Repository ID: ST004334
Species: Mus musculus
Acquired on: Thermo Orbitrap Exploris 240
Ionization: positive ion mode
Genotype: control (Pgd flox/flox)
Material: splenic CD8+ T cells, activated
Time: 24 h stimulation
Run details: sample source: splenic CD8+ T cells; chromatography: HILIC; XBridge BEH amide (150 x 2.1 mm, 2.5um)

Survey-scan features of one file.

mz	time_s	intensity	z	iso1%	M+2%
172.119	438	3.9e5	1	3	-
217.014	438	4.4e4	-	-	-
289.046	438	4.2e4	-	-	-
141.999	438	3.9e4	-	-	-
182.190	438	3.8e4	-	-	-
166.072	440	1.1e5	-	-	-
260.185	441	1.0e5	1	8	-
217.105	443	5.4e5	-	-	-
392.246	443	2.0e5	-	-	-
122.096	446	3.3e5	-	-	-
274.106	446	2.0e5	1	7	29
246.074	446	7.5e4	1	6	28
454.110	446	4.3e4	1	19	-
128.953	448	1.6e5	-	-	-
144.927	448	4.1e4	-	-	-
144.982	449	5.2e5	-	-	-
158.154	449	2.7e5	-	-	-
181.033	451	1.7e5	-	-	-
146.027	452	1.3e5	-	-	-
203.015	454	6.4e5	1	2	-
139.123	454	2.2e5	1	15	-
260.973	454	5.9e4	-	-	-
178.123	455	6.8e5	-	-	-
122.096	455	3.1e5	-	-	-
239.001	455	4.2e4	-	-	-
290.123	457	1.4e5	1	8	-
348.176	457	1.1e5	-	-	-
534.121	457	4.0e4	1	32	-
476.976	457	3.7e4	-	-	-
203.015	458	6.8e5	1	2	-
181.033	458	5.9e5	1	2	-
186.185	458	2.3e5	1	6	-
383.041	458	1.6e5	1	6	-
361.059	458	1.6e5	1	6	-
159.051	458	1.4e5	-	-	-
312.105	458	5.4e4	1	11	-
238.992	458	5.3e4	-	-	-
197.006	458	5.0e4	-	-	-
399.014	458	3.8e4	-	-	-
218.989	460	9.4e4	-	-	-
173.078	461	1.8e5	-	-	-
144.982	463	6.3e5	-	-	-
189.073	464	5.2e4	-	-	-
137.068	465	3.5e5	-	-	-
187.144	465	2.0e5	1	4	-
235.913	465	1.4e5	-	-	-
233.915	467	1.7e5	-	-	-
186.008	467	4.2e4	-	-	-
128.953	470	2.3e5	-	-	-
294.227	470	7.7e4	1	15	-
216.113	471	5.9e4	1	8	-
508.290	471	4.5e4	1	29	-
161.038	473	7.4e5	1	3	3
286.151	474	3.9e5	1	14	3
228.098	474	1.3e5	1	8	-
250.080	474	1.2e5	1	10	-
455.188	474	4.0e4	1	31	-
137.069	478	5.8e5	1	3	-
128.953	478	2.8e5	-	-	-
144.927	478	8.0e4	-	-	-
179.035	481	1.8e5	-	-	-
145.047	482	9.3e4	-	-	-
146.980	483	3.6e5	-	-	-
265.071	484	2.0e5	-	-	-
122.096	485	3.3e5	-	-	-
258.054	485	4.6e4	-	-	-
121.966	487	1.4e5	-	-	-
180.138	487	8.0e4	-	-	-
435.036	487	4.0e4	-	-	-
419.062	488	1.3e5	1	15	-
146.117	488	8.1e4	-	-	-
294.173	488	7.0e4	-	-	-
123.964	488	5.6e4	-	-	-
186.038	488	4.0e4	-	-	-
180.102	488	3.8e4	-	-	-
195.117	488	3.7e4	-	-	-
132.102	489	5.0e5	-	-	-
339.133	489	3.6e5	1	9	-
324.183	489	7.8e4	1	13	-
190.143	489	7.6e4	-	-	-
359.124	489	6.4e4	-	-	-
174.160	489	5.5e4	-	-	-
164.056	489	4.3e4	-	-	-
188.175	489	4.1e4	-	-	-
305.163	490	3.8e5	1	10	6
397.080	490	3.0e5	1	17	5
152.128	490	2.6e5	-	-	-
122.081	490	1.9e5	-	-	-
178.159	490	1.7e5	1	10	-
362.089	490	1.6e5	1	10	-
379.070	490	1.2e5	1	18	-
212.149	490	1.2e5	-	-	-
335.116	490	1.0e5	1	21	-
304.166	490	8.3e4	-	-	-
422.195	490	7.7e4	-	-	-
395.195	490	6.0e4	-	-	-
297.063	490	5.8e4	-	-	-
168.123	490	5.8e4	-	-	-
127.098	490	4.6e4	-	-	-
324.158	490	4.4e4	-	-	-
